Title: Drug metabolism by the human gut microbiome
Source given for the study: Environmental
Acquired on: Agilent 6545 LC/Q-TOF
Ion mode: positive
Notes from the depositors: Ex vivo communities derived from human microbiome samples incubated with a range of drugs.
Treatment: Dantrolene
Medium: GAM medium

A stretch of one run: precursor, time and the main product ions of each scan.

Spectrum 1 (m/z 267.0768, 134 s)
peak 106.061 I=0.152; peak 107.046 I=0.308; peak 116.872 I=0.058; peak 119.036 I=0.512; peak 123.086 I=0.110; peak 133.972 I=0.170; peak 136.061 I=1.000; peak 136.099 I=0.084; peak 140.930 I=0.127; peak 141.989 I=0.101; peak 151.033 I=0.058; peak 158.892 I=0.113; peak 163.036 I=0.103; peak 176.054 I=0.073

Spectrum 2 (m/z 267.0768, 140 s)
peak 107.972 I=0.086; peak 119.035 I=0.601; peak 121.023 I=0.146; peak 122.973 I=0.146; peak 124.042 I=0.180; peak 125.071 I=0.249; peak 136.060 I=1.000; peak 139.030 I=0.195; peak 144.914 I=0.310; peak 152.030 I=0.080; peak 164.015 I=0.160; peak 176.056 I=0.204; peak 195.058 I=0.146; peak 208.929 I=0.168

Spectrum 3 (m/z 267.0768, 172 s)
peak 102.949 I=0.695; peak 107.048 I=0.996; peak 111.042 I=0.876; peak 118.063 I=1.000; peak 120.954 I=0.458; peak 123.050 I=0.440; peak 124.006 I=0.372; peak 125.071 I=0.749; peak 132.905 I=0.395; peak 138.964 I=0.639; peak 174.877 I=0.617; peak 178.019 I=0.431; peak 217.021 I=0.513; peak 219.045 I=0.999

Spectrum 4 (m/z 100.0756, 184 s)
peak 100.075 I=1.000; peak 100.118 I=0.030

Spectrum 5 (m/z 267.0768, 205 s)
peak 106.062 I=0.781; peak 107.048 I=0.880; peak 109.050 I=0.798; peak 110.061 I=0.850; peak 112.023 I=0.355; peak 112.922 I=0.666; peak 116.049 I=0.526; peak 118.146 I=0.263; peak 119.048 I=0.280; peak 136.074 I=0.365; peak 173.991 I=0.374; peak 188.029 I=0.204; peak 205.099 I=1.000; peak 230.878 I=0.205

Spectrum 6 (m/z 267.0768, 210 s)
peak 107.047 I=0.477; peak 108.054 I=1.000; peak 125.066 I=0.548; peak 130.066 I=0.633; peak 136.058 I=0.636; peak 137.075 I=0.568; peak 144.914 I=0.501; peak 147.991 I=0.411; peak 153.096 I=0.500; peak 175.997 I=0.364; peak 176.054 I=0.825; peak 176.094 I=0.366; peak 181.096 I=0.422; peak 222.903 I=0.427

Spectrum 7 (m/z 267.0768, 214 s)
peak 107.046 I=1.000; peak 110.061 I=0.462; peak 111.090 I=0.836; peak 112.897 I=0.252; peak 118.063 I=0.791; peak 130.091 I=0.104; peak 136.055 I=0.120; peak 138.025 I=0.077; peak 152.065 I=0.562; peak 158.056 I=0.993; peak 176.055 I=0.491; peak 180.914 I=0.284; peak 248.066 I=0.339; peak 250.950 I=0.278

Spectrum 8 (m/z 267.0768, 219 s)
peak 109.038 I=0.449; peak 110.072 I=0.065; peak 120.070 I=0.123; peak 131.086 I=0.371; peak 146.169 I=0.040; peak 148.971 I=0.556; peak 149.004 I=0.107; peak 149.068 I=1.000; peak 161.033 I=0.598; peak 177.051 I=0.357; peak 198.920 I=0.183; peak 231.091 I=0.323

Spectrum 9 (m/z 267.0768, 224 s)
peak 107.046 I=0.535; peak 113.070 I=0.456; peak 122.007 I=0.265; peak 128.092 I=1.000; peak 128.115 I=0.072; peak 136.060 I=0.371; peak 156.886 I=0.102; peak 163.810 I=0.095; peak 168.093 I=0.331; peak 174.874 I=0.771; peak 176.057 I=0.040; peak 208.921 I=0.444; peak 233.791 I=0.525; peak 233.935 I=0.043

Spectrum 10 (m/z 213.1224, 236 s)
peak 109.071 I=0.379; peak 110.083 I=0.820; peak 112.125 I=0.199; peak 113.033 I=1.000; peak 114.052 I=0.562; peak 123.040 I=0.491; peak 124.037 I=0.323; peak 124.114 I=0.233; peak 133.076 I=0.474; peak 134.905 I=0.346; peak 137.071 I=0.239; peak 140.105 I=0.336; peak 153.062 I=0.224; peak 176.894 I=0.330

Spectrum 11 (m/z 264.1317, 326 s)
peak 103.052 I=0.461; peak 107.073 I=0.379; peak 112.878 I=0.339; peak 117.056 I=0.727; peak 120.080 I=0.698; peak 123.074 I=1.000; peak 131.049 I=0.448; peak 138.083 I=0.580; peak 151.072 I=0.333; peak 153.045 I=0.470; peak 172.003 I=0.630; peak 182.904 I=0.391; peak 191.071 I=0.625; peak 234.040 I=0.361

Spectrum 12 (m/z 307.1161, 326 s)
peak 102.996 I=1.000; peak 103.052 I=0.386; peak 107.048 I=0.436; peak 111.024 I=0.505; peak 124.018 I=0.477; peak 126.035 I=0.345; peak 136.058 I=0.374; peak 141.018 I=0.356; peak 161.106 I=0.568; peak 189.061 I=0.409; peak 196.099 I=0.345; peak 202.039 I=0.506; peak 218.897 I=0.478; peak 243.035 I=0.448

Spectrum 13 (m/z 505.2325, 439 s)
peak 249.090 I=1.000; peak 267.100 I=0.106; peak 295.095 I=0.743

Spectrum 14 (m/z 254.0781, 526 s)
peak 105.069 I=0.425; peak 106.072 I=0.278; peak 108.038 I=0.331; peak 109.063 I=0.450; peak 121.031 I=0.556; peak 127.051 I=0.570; peak 130.067 I=0.450; peak 138.111 I=0.509; peak 141.048 I=1.000; peak 141.063 I=0.760; peak 164.908 I=0.678; peak 193.067 I=0.570; peak 204.070 I=0.456; peak 226.062 I=0.422

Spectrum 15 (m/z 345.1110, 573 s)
peak 103.053 I=0.089; peak 107.060 I=0.127; peak 122.985 I=0.081; peak 130.064 I=0.138; peak 131.016 I=0.251; peak 135.090 I=0.233; peak 137.028 I=0.097; peak 150.981 I=1.000; peak 151.989 I=0.170; peak 159.010 I=0.138; peak 170.026 I=0.082; peak 229.091 I=0.146; peak 242.033 I=0.196; peak 299.104 I=0.645

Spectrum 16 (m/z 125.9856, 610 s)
peak 122.038 I=1.000

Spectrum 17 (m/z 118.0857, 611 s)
peak 109.817 I=1.000

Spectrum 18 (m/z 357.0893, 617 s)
peak 104.024 I=0.268; peak 118.063 I=0.157; peak 120.017 I=0.170; peak 130.066 I=0.134; peak 150.017 I=1.000; peak 224.107 I=0.166; peak 234.057 I=0.244; peak 234.088 I=0.203; peak 247.098 I=0.165; peak 259.099 I=0.137; peak 265.092 I=0.138; peak 293.088 I=0.383; peak 311.096 I=0.915; peak 357.085 I=0.143

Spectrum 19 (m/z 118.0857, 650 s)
peak 107.171 I=0.624; peak 108.396 I=1.000

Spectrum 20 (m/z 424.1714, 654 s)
peak 103.052 I=0.933; peak 121.062 I=0.722; peak 135.092 I=0.778; peak 146.057 I=0.878; peak 153.095 I=0.840; peak 167.059 I=0.745; peak 177.126 I=0.726; peak 199.038 I=0.755; peak 210.121 I=0.770; peak 235.004 I=0.782; peak 259.107 I=1.000; peak 274.123 I=0.764; peak 304.138 I=0.734; peak 379.130 I=0.833

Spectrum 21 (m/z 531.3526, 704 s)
peak 110.069 I=0.126; peak 141.126 I=0.065; peak 162.101 I=0.062; peak 166.060 I=0.071; peak 207.122 I=0.040; peak 235.118 I=1.000; peak 531.351 I=0.348

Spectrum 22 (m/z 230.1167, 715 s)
peak 103.053 I=1.000; peak 105.069 I=0.046; peak 107.061 I=0.151; peak 108.077 I=0.065; peak 114.031 I=0.056; peak 121.064 I=0.693; peak 128.061 I=0.054; peak 144.082 I=0.058; peak 168.058 I=0.059; peak 184.077 I=0.066; peak 192.052 I=0.047

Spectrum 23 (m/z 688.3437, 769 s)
peak 116.070 I=0.329; peak 120.081 I=0.043; peak 183.148 I=0.893; peak 211.144 I=0.363; peak 229.154 I=0.069; peak 250.061 I=0.358; peak 335.150 I=1.000; peak 336.154 I=0.043; peak 363.144 I=0.457

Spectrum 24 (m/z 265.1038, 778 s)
peak 110.975 I=0.397; peak 128.011 I=0.296; peak 129.050 I=0.179; peak 137.059 I=0.236; peak 137.099 I=0.211; peak 147.096 I=0.203; peak 149.056 I=0.346; peak 177.061 I=0.180; peak 194.059 I=0.353; peak 195.092 I=0.197; peak 196.963 I=1.000; peak 201.881 I=0.378; peak 231.096 I=0.278; peak 250.239 I=0.435

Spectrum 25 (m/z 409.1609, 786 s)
peak 111.090 I=0.438; peak 115.006 I=0.169; peak 117.035 I=0.188; peak 148.118 I=0.118; peak 201.123 I=0.116; peak 206.153 I=0.329; peak 234.106 I=0.198; peak 238.060 I=0.104; peak 248.136 I=0.129; peak 284.158 I=0.140; peak 296.255 I=0.137; peak 318.134 I=0.246; peak 359.296 I=0.113; peak 409.159 I=1.000

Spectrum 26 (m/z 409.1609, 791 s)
peak 109.063 I=0.362; peak 109.101 I=0.411; peak 126.076 I=0.231; peak 135.090 I=0.359; peak 166.059 I=0.280; peak 166.106 I=0.311; peak 167.060 I=0.600; peak 183.071 I=0.326; peak 183.176 I=0.195; peak 195.054 I=1.000; peak 255.073 I=0.572; peak 266.135 I=0.172; peak 272.088 I=0.198; peak 322.096 I=0.205

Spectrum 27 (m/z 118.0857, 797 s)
peak 112.431 I=0.931; peak 115.051 I=1.000

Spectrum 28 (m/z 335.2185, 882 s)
peak 108.994 I=0.495; peak 121.060 I=0.652; peak 130.065 I=0.951; peak 135.078 I=0.749; peak 140.913 I=1.000; peak 143.044 I=0.537; peak 144.045 I=0.480; peak 165.064 I=0.455; peak 193.097 I=0.499; peak 202.974 I=0.816; peak 214.045 I=0.697; peak 233.221 I=0.455; peak 237.159 I=0.733; peak 250.108 I=0.723

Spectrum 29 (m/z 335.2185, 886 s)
peak 104.022 I=0.736; peak 109.097 I=0.696; peak 118.968 I=0.446; peak 121.077 I=0.427; peak 128.048 I=0.675; peak 130.065 I=0.601; peak 137.038 I=0.546; peak 151.077 I=0.443; peak 152.981 I=1.000; peak 156.090 I=0.654; peak 158.928 I=0.483; peak 205.126 I=0.852; peak 217.018 I=0.755; peak 236.095 I=0.619

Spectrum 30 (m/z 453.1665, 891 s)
peak 101.060 I=0.327; peak 113.040 I=0.299; peak 128.045 I=0.459; peak 131.104 I=0.270; peak 138.034 I=0.250; peak 140.064 I=0.323; peak 140.106 I=0.363; peak 169.995 I=0.692; peak 211.072 I=0.247; peak 237.072 I=1.000; peak 251.159 I=0.284; peak 258.079 I=0.199; peak 268.087 I=0.201; peak 362.157 I=0.400
